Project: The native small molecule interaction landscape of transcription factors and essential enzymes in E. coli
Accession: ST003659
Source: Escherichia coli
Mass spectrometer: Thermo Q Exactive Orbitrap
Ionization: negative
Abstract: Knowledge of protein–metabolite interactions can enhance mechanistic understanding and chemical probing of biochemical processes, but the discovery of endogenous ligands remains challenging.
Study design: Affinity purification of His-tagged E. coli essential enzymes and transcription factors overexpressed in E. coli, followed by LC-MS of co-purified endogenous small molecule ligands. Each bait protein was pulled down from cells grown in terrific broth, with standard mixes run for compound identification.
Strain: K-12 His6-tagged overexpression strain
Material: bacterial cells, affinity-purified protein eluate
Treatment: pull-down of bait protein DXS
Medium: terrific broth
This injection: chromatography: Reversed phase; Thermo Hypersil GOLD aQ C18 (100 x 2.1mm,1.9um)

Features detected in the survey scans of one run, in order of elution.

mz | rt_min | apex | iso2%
154.013 | 9.53 | 1.0e5 | -
149.002 | 9.55 | 1.2e5 | -
124.998 | 9.55 | 1.2e5 | -
373.150 | 9.55 | 1.1e5 | -
507.263 | 9.57 | 1.2e5 | -
659.294 | 9.59 | 1.2e5 | -
433.244 | 9.59 | 1.0e5 | -
180.988 | 9.59 | 1.0e5 | -
419.192 | 9.59 | 9.6e4 | -
205.046 | 9.61 | 9.4e4 | -
118.013 | 9.61 | 8.8e4 | -
152.985 | 9.62 | 1.2e5 | -
401.181 | 9.62 | 1.1e5 | -
112.998 | 9.62 | 8.3e4 | -
248.079 | 9.64 | 9.3e4 | -
151.075 | 9.70 | 1.1e5 | -
361.186 | 9.70 | 9.1e4 | -
115.075 | 9.70 | 8.4e4 | -
143.047 | 9.72 | 9.2e4 | -
194.987 | 9.72 | 9.1e4 | -
389.181 | 9.74 | 1.0e5 | -
220.082 | 9.74 | 1.0e5 | -
199.133 | 9.76 | 1.1e5 | -
535.349 | 9.76 | 1.0e5 | -
467.318 | 9.76 | 9.9e4 | -
207.138 | 9.76 | 9.6e4 | -
257.066 | 9.76 | 9.4e4 | -
243.051 | 9.86 | 1.2e5 | -
283.082 | 9.86 | 1.1e5 | -
343.158 | 9.86 | 1.0e5 | -
369.155 | 9.89 | 9.4e4 | -
